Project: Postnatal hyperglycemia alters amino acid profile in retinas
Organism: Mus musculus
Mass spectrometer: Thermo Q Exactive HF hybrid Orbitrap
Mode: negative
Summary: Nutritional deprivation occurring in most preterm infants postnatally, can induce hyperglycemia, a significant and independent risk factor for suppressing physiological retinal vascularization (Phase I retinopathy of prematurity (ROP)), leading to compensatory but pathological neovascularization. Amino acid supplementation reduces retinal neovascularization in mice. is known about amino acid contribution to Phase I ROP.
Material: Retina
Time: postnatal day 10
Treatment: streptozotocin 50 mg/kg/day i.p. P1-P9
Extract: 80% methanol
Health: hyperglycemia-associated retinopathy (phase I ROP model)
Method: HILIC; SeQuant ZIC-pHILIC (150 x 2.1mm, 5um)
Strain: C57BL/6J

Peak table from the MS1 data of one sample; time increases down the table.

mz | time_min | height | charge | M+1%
149.0457 | 13.91 | 2.1e4 | - | -
150.0661 | 13.91 | 2.0e4 | - | -
134.0347 | 13.91 | 1.9e4 | - | -
159.0665 | 13.91 | 1.9e4 | - | -
157.0509 | 13.91 | 1.8e4 | - | -
177.0770 | 13.91 | 1.8e4 | - | -
83.0238 | 13.93 | 9.6e4 | - | -
429.0871 | 13.93 | 9.2e4 | 1 | 11
120.0554 | 13.93 | 2.9e4 | - | -
110.0347 | 13.93 | 2.9e4 | - | -
81.0446 | 13.93 | 2.8e4 | - | -
121.0395 | 13.93 | 2.4e4 | - | -
82.0398 | 13.93 | 1.9e4 | - | -
332.0206 | 13.95 | 1.4e5 | 1 | 11
523.0571 | 13.95 | 5.0e4 | 1 | 16
185.9880 | 13.95 | 1.8e4 | - | -
261.0723 | 13.97 | 5.2e4 | - | -
349.0536 | 13.97 | 1.8e4 | - | -
447.0621 | 14.00 | 3.1e4 | - | -
241.0588 | 14.02 | 1.6e5 | - | -
226.9411 | 14.02 | 2.1e4 | - | -
118.9973 | 14.04 | 8.7e4 | - | -
665.2148 | 14.04 | 4.4e4 | 1 | 29
80.9639 | 14.06 | 7.9e4 | - | -
294.0285 | 14.06 | 4.4e4 | - | -
135.0007 | 14.06 | 1.9e4 | - | -
271.0567 | 14.09 | 6.4e4 | 1 | 11
387.0443 | 14.09 | 4.6e4 | 1 | 12
336.8869 | 14.09 | 3.1e4 | - | -
152.9259 | 14.09 | 2.4e4 | - | -
149.0079 | 14.11 | 5.7e4 | - | -
252.9237 | 14.11 | 4.5e4 | - | -
196.9279 | 14.11 | 3.5e4 | - | -
260.8918 | 14.11 | 3.2e4 | - | -
122.9663 | 14.11 | 2.1e4 | - | -
267.0380 | 14.11 | 1.9e4 | - | -
247.0565 | 14.13 | 1.0e5 | 1 | 8
238.9097 | 14.13 | 4.9e4 | - | -
356.3868 | 14.13 | 4.3e4 | - | -
230.9961 | 14.13 | 3.7e4 | - | -
162.9589 | 14.13 | 2.7e4 | - | -
316.0338 | 14.13 | 2.1e4 | - | -
194.9048 | 14.13 | 2.0e4 | - | -
229.0459 | 14.13 | 2.0e4 | - | -
393.0641 | 14.13 | 1.8e4 | - | -
158.9429 | 14.15 | 1.1e5 | - | -
288.0833 | 14.15 | 5.4e4 | 1 | 13
180.9509 | 14.15 | 3.7e4 | - | -
259.0128 | 14.15 | 2.3e4 | - | -
184.9670 | 14.15 | 2.0e4 | - | -
190.0347 | 14.18 | 1.6e5 | 1 | 7
188.9384 | 14.18 | 1.9e4 | - | -
91.0386 | 14.18 | 1.9e4 | - | -
224.9151 | 14.20 | 3.8e4 | - | -
94.9959 | 14.20 | 2.4e4 | - | -
281.0039 | 14.20 | 2.0e4 | - | -
156.9419 | 14.20 | 1.9e4 | - | -
336.9994 | 14.22 | 2.0e4 | - | -
172.9568 | 14.25 | 8.2e4 | - | -
270.9249 | 14.25 | 2.4e4 | - | -
168.9801 | 14.27 | 9.5e4 | - | -
187.0238 | 14.27 | 3.4e4 | - | -
175.9975 | 14.27 | 3.1e4 | - | -
96.9858 | 14.27 | 2.3e4 | - | -
238.9002 | 14.27 | 2.1e4 | - | -
132.0290 | 14.29 | 3.1e4 | - | -
254.0148 | 14.29 | 1.9e4 | - | -
353.0041 | 14.32 | 1.1e5 | 1 | 6
175.0237 | 14.32 | 5.0e4 | - | -
145.0508 | 14.32 | 2.9e4 | - | -
298.0457 | 14.32 | 2.4e4 | - | -
98.9655 | 14.32 | 2.4e4 | - | -
166.9563 | 14.32 | 2.0e4 | - | -
318.0937 | 14.34 | 2.2e4 | - | -
368.0765 | 14.37 | 1.8e4 | - | -
96.9760 | 14.39 | 7.0e4 | - | -
275.0881 | 14.39 | 6.8e4 | 1 | 10
313.0036 | 14.39 | 6.1e4 | - | -
244.9518 | 14.41 | 8.0e4 | - | -
293.5334 | 14.46 | 3.0e4 | 2 | 27
329.0274 | 14.46 | 2.2e4 | - | -
246.0612 | 14.49 | 1.2e5 | 1 | 10
306.0661 | 14.49 | 1.1e5 | 2 | 23
588.0749 | 14.49 | 9.5e4 | 1 | 20
714.2447 | 14.49 | 6.6e4 | 1 | 33
260.1246 | 14.49 | 2.5e4 | - | -
296.0076 | 14.49 | 2.5e4 | - | -
673.0584 | 14.49 | 1.8e4 | - | -
254.9810 | 14.52 | 1.7e5 | 1 | 7
633.1267 | 14.52 | 9.1e4 | 1 | 25
203.0423 | 14.52 | 2.7e4 | - | -
93.0176 | 14.54 | 4.2e4 | - | -
229.0458 | 14.54 | 2.9e4 | - | -
210.9714 | 14.58 | 5.3e4 | - | -
288.9491 | 14.58 | 5.1e4 | - | -
281.0145 | 14.58 | 3.4e4 | - | -
262.9528 | 14.58 | 2.7e4 | - | -
482.9609 | 14.61 | 1.0e5 | 1 | 10
186.9638 | 14.61 | 2.5e4 | - | -
709.1116 | 14.63 | 4.6e4 | 1 | 26
275.0169 | 14.63 | 3.7e4 | - | -
351.0564 | 14.63 | 3.3e4 | - | -
274.1404 | 14.63 | 2.9e4 | 1 | 17
554.1231 | 14.63 | 2.5e4 | - | -
314.0182 | 14.63 | 2.3e4 | - | -
252.9141 | 14.65 | 4.6e4 | - | -
273.0012 | 14.65 | 3.9e4 | - | -
264.9419 | 14.67 | 1.6e5 | - | -
270.9248 | 14.67 | 1.1e5 | - | -
370.9686 | 14.67 | 4.1e4 | - | -
282.9525 | 14.69 | 1.1e5 | - | -
302.9658 | 14.69 | 9.5e4 | 1 | 7
298.0267 | 14.69 | 4.9e4 | - | -
320.9763 | 14.69 | 4.8e4 | - | -
272.9139 | 14.69 | 4.4e4 | - | -
306.9972 | 14.69 | 4.3e4 | - | -
254.9031 | 14.69 | 3.5e4 | - | -
304.9814 | 14.69 | 2.1e4 | - | -
220.5040 | 14.71 | 4.2e4 | - | -
286.9710 | 14.71 | 3.0e4 | - | -
463.9985 | 14.71 | 1.9e4 | - | -
105.0180 | 14.71 | 1.9e4 | - | -
194.9754 | 14.74 | 1.4e5 | - | -
93.0176 | 14.74 | 3.8e4 | - | -
152.9163 | 14.74 | 3.3e4 | - | -
97.0103 | 14.74 | 2.8e4 | - | -
118.9170 | 14.76 | 5.3e4 | - | -
94.9960 | 14.76 | 2.2e4 | - | -
539.9841 | 14.78 | 1.1e5 | 1 | 16
433.9827 | 14.78 | 4.0e4 | - | -
180.5206 | 14.78 | 3.5e4 | - | -
98.9723 | 14.78 | 2.3e4 | - | -
330.8412 | 14.80 | 3.2e4 | - | -
198.9264 | 14.80 | 2.9e4 | - | -
222.8699 | 14.80 | 2.3e4 | - | -
254.8936 | 14.82 | 1.0e5 | - | -
338.8539 | 14.82 | 2.4e4 | - | -
659.9336 | 14.82 | 2.3e4 | - | -
136.9513 | 14.82 | 2.1e4 | - | -
178.9116 | 14.82 | 2.1e4 | - | -
270.9760 | 14.82 | 1.8e4 | - | -
292.8945 | 14.84 | 7.0e4 | - | -
79.9561 | 14.84 | 4.8e4 | - | -
167.5031 | 14.84 | 4.1e4 | - | -
412.8435 | 14.84 | 3.7e4 | - | -
135.0299 | 14.84 | 2.7e4 | - | -
316.8720 | 14.84 | 2.7e4 | - | -
91.0387 | 14.84 | 2.4e4 | - | -
236.8828 | 14.84 | 2.1e4 | - | -
444.0210 | 14.84 | 2.0e4 | - | -
120.9366 | 14.84 | 1.9e4 | - | -
337.0189 | 14.84 | 1.9e4 | 1 | 30
194.8760 | 14.86 | 1.1e5 | - | -
198.9180 | 14.86 | 3.2e4 | - | -
218.9043 | 14.88 | 6.9e4 | - | -
434.8257 | 14.88 | 6.5e4 | - | -
336.8583 | 14.91 | 1.6e5 | - | -
194.9737 | 14.91 | 5.8e4 | - | -
456.8077 | 14.91 | 4.9e4 | - | -
180.9414 | 14.91 | 3.3e4 | - | -
232.8826 | 14.91 | 1.9e4 | - | -
270.9248 | 14.93 | 4.0e4 | - | -
196.8841 | 14.93 | 3.1e4 | - | -
92.0242 | 14.93 | 2.7e4 | - | -
290.9672 | 14.93 | 2.2e4 | - | -
175.9358 | 14.93 | 2.0e4 | - | -
91.0051 | 14.93 | 1.8e4 | - | -
158.9334 | 14.95 | 8.3e4 | - | -
238.8906 | 14.95 | 6.1e4 | - | -
336.8675 | 14.95 | 3.6e4 | - | -
436.9556 | 14.95 | 2.3e4 | - | -
358.8402 | 14.95 | 2.2e4 | - | -
434.8350 | 14.95 | 2.1e4 | - | -
308.9777 | 14.95 | 2.0e4 | - | -
216.9180 | 14.97 | 1.1e5 | - | -
293.9966 | 14.97 | 7.8e4 | - | -
360.0239 | 14.97 | 2.8e4 | - | -
94.9629 | 14.97 | 2.3e4 | - | -
260.8726 | 14.97 | 2.2e4 | - | -
295.9922 | 14.97 | 2.1e4 | - | -
391.0323 | 14.97 | 1.9e4 | - | -
458.9378 | 14.97 | 1.8e4 | - | -
87.0075 | 14.99 | 7.7e4 | - | -
191.0645 | 14.99 | 6.1e4 | - | -
238.9001 | 15.02 | 3.3e4 | - | -
254.9905 | 15.02 | 2.3e4 | - | -
372.9703 | 15.04 | 1.3e5 | 1 | 9
310.9687 | 15.04 | 7.7e4 | - | -
168.9896 | 15.04 | 3.7e4 | - | -
371.9740 | 15.04 | 2.9e4 | - | -
296.9819 | 15.04 | 2.6e4 | - | -
214.9680 | 15.04 | 2.4e4 | - | -
332.9506 | 15.04 | 2.1e4 | - | -
366.0260 | 15.04 | 1.9e4 | - | -
262.0563 | 15.06 | 4.7e4 | - | -
95.0050 | 15.06 | 2.8e4 | - | -
217.0154 | 15.06 | 2.6e4 | - | -
98.9655 | 15.06 | 2.4e4 | - | -
246.9766 | 15.06 | 2.2e4 | - | -
212.9883 | 15.06 | 1.8e4 | - | -
310.9780 | 15.09 | 5.3e4 | - | -
93.0177 | 15.09 | 4.2e4 | - | -
481.9771 | 15.09 | 3.7e4 | - | -
360.9703 | 15.09 | 3.0e4 | - | -
405.0282 | 15.11 | 2.4e4 | - | -
230.9990 | 15.11 | 2.0e4 | - | -
274.9757 | 15.11 | 1.9e4 | - | -
213.0007 | 15.13 | 1.6e5 | 1 | 9
80.9639 | 15.13 | 8.4e4 | - | -
332.9600 | 15.13 | 3.4e4 | - | -
234.9829 | 15.15 | 6.1e4 | 1 | 11
91.0387 | 15.15 | 2.4e4 | - | -
604.0700 | 15.17 | 8.0e4 | 1 | 16
205.0343 | 15.17 | 4.3e4 | - | -
191.1130 | 15.17 | 1.8e4 | - | -
87.0076 | 15.24 | 7.7e4 | - | -
88.9868 | 15.26 | 3.9e4 | - | -
91.0388 | 15.26 | 2.2e4 | - | -
368.9988 | 15.29 | 6.9e4 | 1 | 9
93.0177 | 15.29 | 4.2e4 | - | -
194.9453 | 15.31 | 4.2e4 | - | -
484.0484 | 15.31 | 3.7e4 | 1 | 15
404.1305 | 15.35 | 2.7e4 | - | -
369.5894 | 15.40 | 5.3e4 | 2 | 26
94.9624 | 15.40 | 2.5e4 | - | -
740.1876 | 15.42 | 4.9e4 | 1 | 31
304.0782 | 15.42 | 1.9e4 | - | -
174.9459 | 15.45 | 8.4e4 | - | -
191.0651 | 15.49 | 8.4e4 | - | -
118.9503 | 15.52 | 4.7e4 | - | -
191.0666 | 15.54 | 1.6e5 | - | -
114.9350 | 15.54 | 5.1e4 | - | -
136.9609 | 15.54 | 3.9e4 | - | -
94.9959 | 15.54 | 2.5e4 | - | -
166.9563 | 15.56 | 4.8e4 | - | -
154.9643 | 15.56 | 3.8e4 | - | -
238.9097 | 15.59 | 2.9e4 | - | -
152.9259 | 15.59 | 2.3e4 | - | -
117.0181 | 15.61 | 9.8e4 | 1 | 4
422.0870 | 15.61 | 6.2e4 | 1 | 14
216.9276 | 15.61 | 5.3e4 | - | -
161.0080 | 15.61 | 3.7e4 | - | -
190.9715 | 15.63 | 9.1e4 | - | -
91.0388 | 15.68 | 2.0e4 | - | -
191.0675 | 15.70 | 6.6e4 | - | -
180.9509 | 15.72 | 3.2e4 | - | -
304.0604 | 15.75 | 8.3e4 | 1 | 9
93.0177 | 15.75 | 4.2e4 | - | -
260.8918 | 15.79 | 3.1e4 | - | -
98.9656 | 15.84 | 2.0e4 | - | -
147.0287 | 15.86 | 7.3e4 | - | -
252.9237 | 15.89 | 2.0e4 | - | -
106.0398 | 15.96 | 6.0e4 | - | -
93.0177 | 16.00 | 4.1e4 | - | -
579.0272 | 16.03 | 1.7e5 | 1 | 17
521.9832 | 16.03 | 1.3e5 | - | -
248.0228 | 16.03 | 1.3e5 | 1 | 9
204.0326 | 16.03 | 4.2e4 | - | -
96.9761 | 16.05 | 6.6e4 | - | -
601.0091 | 16.05 | 2.7e4 | 1 | 22
543.9651 | 16.09 | 2.5e4 | - | -
386.0331 | 16.09 | 1.9e4 | - | -
196.9278 | 16.12 | 3.0e4 | - | -
92.0242 | 16.12 | 2.6e4 | - | -
116.9817 | 16.14 | 4.1e4 | - | -
240.8701 | 16.19 | 3.6e4 | - | -
106.0398 | 16.19 | 3.3e4 | - | -
238.8694 | 16.19 | 2.8e4 | - | -
201.1348 | 16.21 | 6.9e4 | 1 | 10
94.9628 | 16.21 | 2.5e4 | - | -
237.8706 | 16.21 | 2.3e4 | - | -
234.8715 | 16.21 | 2.2e4 | - | -
94.9963 | 16.23 | 2.5e4 | - | -
98.9656 | 16.23 | 2.1e4 | - | -
190.9707 | 16.30 | 3.4e4 | - | -
124.0061 | 16.35 | 1.4e5 | - | -
93.0177 | 16.35 | 4.0e4 | - | -
222.9141 | 16.35 | 4.0e4 | - | -
175.0238 | 16.35 | 3.6e4 | - | -
158.9429 | 16.39 | 1.3e5 | - | -
94.9625 | 16.39 | 2.6e4 | - | -
224.9056 | 16.39 | 2.5e4 | - | -
264.9079 | 16.42 | 4.0e4 | - | -
94.9959 | 16.46 | 2.6e4 | - | -
236.9207 | 16.46 | 2.1e4 | - | -
96.9761 | 16.49 | 7.7e4 | - | -
154.9462 | 16.49 | 5.0e4 | - | -
94.9630 | 16.49 | 2.1e4 | - | -
173.9565 | 16.51 | 4.1e4 | - | -
93.0177 | 16.51 | 3.7e4 | - | -
313.9306 | 16.51 | 2.3e4 | - | -
208.9338 | 16.51 | 2.1e4 | - | -
228.9312 | 16.53 | 9.4e4 | - | -
334.8959 | 16.53 | 1.9e4 | - | -
162.9589 | 16.55 | 1.5e5 | - | -
188.9384 | 16.55 | 9.2e4 | - | -
107.9329 | 16.55 | 6.3e4 | - | -
232.9240 | 16.55 | 3.7e4 | - | -
192.9186 | 16.55 | 2.6e4 | - | -
134.9719 | 16.55 | 2.2e4 | - | -
262.9070 | 16.58 | 2.7e4 | - | -
174.9538 | 16.58 | 2.7e4 | - | -
206.9491 | 16.58 | 2.2e4 | - | -
258.8907 | 16.58 | 1.8e4 | - | -
184.9670 | 16.65 | 7.6e4 | - | -
224.9151 | 16.67 | 8.8e4 | - | -
156.9420 | 16.67 | 7.1e4 | - | -
94.9964 | 16.67 | 2.2e4 | - | -
122.9663 | 16.69 | 6.7e4 | - | -
294.9030 | 16.69 | 2.7e4 | - | -
140.9769 | 16.69 | 2.4e4 | - | -
98.9656 | 16.69 | 1.9e4 | - | -
194.9049 | 16.72 | 1.1e5 | - | -
154.9462 | 16.72 | 5.2e4 | - | -
235.9529 | 16.74 | 9.0e4 | - | -
194.9388 | 16.74 | 1.9e4 | - | -
95.9789 | 16.76 | 1.1e5 | - | -
94.9630 | 16.79 | 2.5e4 | - | -
483.9846 | 16.83 | 2.8e4 | - | -
160.0279 | 16.86 | 4.9e4 | - | -
407.9896 | 16.86 | 2.5e4 | - | -
191.0656 | 16.88 | 4.3e4 | - | -
80.9640 | 16.90 | 7.0e4 | - | -
114.9350 | 16.90 | 5.8e4 | - | -
93.0177 | 16.90 | 4.6e4 | - | -
91.0364 | 16.90 | 2.0e4 | - | -
191.0669 | 16.93 | 4.2e4 | - | -
140.0106 | 16.93 | 3.2e4 | - | -
478.0056 | 16.93 | 2.5e4 | - | -
194.8676 | 16.93 | 1.8e4 | - | -
137.5314 | 16.96 | 6.2e4 | - | -
116.9333 | 16.96 | 3.2e4 | - | -
190.9715 | 16.98 | 3.9e4 | - | -
213.0634 | 16.98 | 2.5e4 | - | -
98.9655 | 16.98 | 2.5e4 | - | -
150.5210 | 16.98 | 2.3e4 | - | -
128.5261 | 17.01 | 1.3e5 | - | -
146.0446 | 17.01 | 1.3e5 | 1 | 6
284.0408 | 17.01 | 8.6e4 | 1 | 14
196.0605 | 17.01 | 7.6e4 | 1 | 14
424.0355 | 17.01 | 5.9e4 | 1 | 13
294.9928 | 17.01 | 5.8e4 | - | -
380.0286 | 17.01 | 5.1e4 | - | -
93.0176 | 17.01 | 4.4e4 | - | -
358.0090 | 17.01 | 4.3e4 | 1 | 16
398.0390 | 17.01 | 3.6e4 | - | -
173.0081 | 17.01 | 3.6e4 | - | -
249.1449 | 17.01 | 3.4e4 | - | -
258.0614 | 17.01 | 2.9e4 | - | -
320.3746 | 17.01 | 2.4e4 | - | -
91.0388 | 17.01 | 2.1e4 | - | -
362.0178 | 17.01 | 1.9e4 | - | -
293.9968 | 17.01 | 1.9e4 | - | -
984.1836 | 17.01 | 1.8e4 | 1 | 34
172.0604 | 17.03 | 1.0e5 | - | -
685.0961 | 17.03 | 8.8e4 | 1 | 25
512.0890 | 17.03 | 4.3e4 | 1 | 18
707.0783 | 17.03 | 3.5e4 | - | -
502.0130 | 17.03 | 3.2e4 | - | -
319.9561 | 17.05 | 1.1e5 | - | -
96.9761 | 17.05 | 6.7e4 | - | -
302.1443 | 17.05 | 2.2e4 | - | -
122.0343 | 17.05 | 2.0e4 | - | -
128.0704 | 17.05 | 1.8e4 | - | -
440.0109 | 17.07 | 3.3e4 | - | -
441.9844 | 17.07 | 1.9e4 | - | -
122.9923 | 17.07 | 1.9e4 | - | -
320.1687 | 17.09 | 3.6e4 | - | -
91.0051 | 17.09 | 1.9e4 | - | -
83.0238 | 17.11 | 7.6e4 | - | -
440.0206 | 17.11 | 7.2e4 | 1 | 13
109.0395 | 17.11 | 6.1e4 | - | -
92.0242 | 17.11 | 4.6e4 | - | -
91.0288 | 17.11 | 2.9e4 | - | -
135.0301 | 17.11 | 2.8e4 | - | -
110.0347 | 17.11 | 2.5e4 | - | -
136.0504 | 17.11 | 2.5e4 | - | -
209.0082 | 17.13 | 4.1e4 | - | -
379.9905 | 17.13 | 2.5e4 | - | -
81.0446 | 17.13 | 2.3e4 | - | -
82.0398 | 17.13 | 1.9e4 | - | -
424.0055 | 17.13 | 1.8e4 | - | -
386.0078 | 17.16 | 7.5e4 | 1 | 11
462.0027 | 17.16 | 4.5e4 | 1 | 10
407.9896 | 17.16 | 2.6e4 | - | -
98.9655 | 17.16 | 1.9e4 | - | -
190.9703 | 17.18 | 3.7e4 | - | -
483.9847 | 17.18 | 3.5e4 | - | -
163.0614 | 17.18 | 3.2e4 | - | -
131.0351 | 17.18 | 2.5e4 | - | -
122.0347 | 17.18 | 2.3e4 | - | -
148.0504 | 17.18 | 2.3e4 | - | -
134.0347 | 17.18 | 1.8e4 | - | -
174.9459 | 17.22 | 4.6e4 | - | -
194.9049 | 17.25 | 1.5e5 | - | -
156.9419 | 17.25 | 6.9e4 | - | -
235.9529 | 17.27 | 1.0e5 | - | -
175.0238 | 17.27 | 2.5e4 | - | -
313.9306 | 17.27 | 2.4e4 | - | -
196.9279 | 17.27 | 2.4e4 | - | -
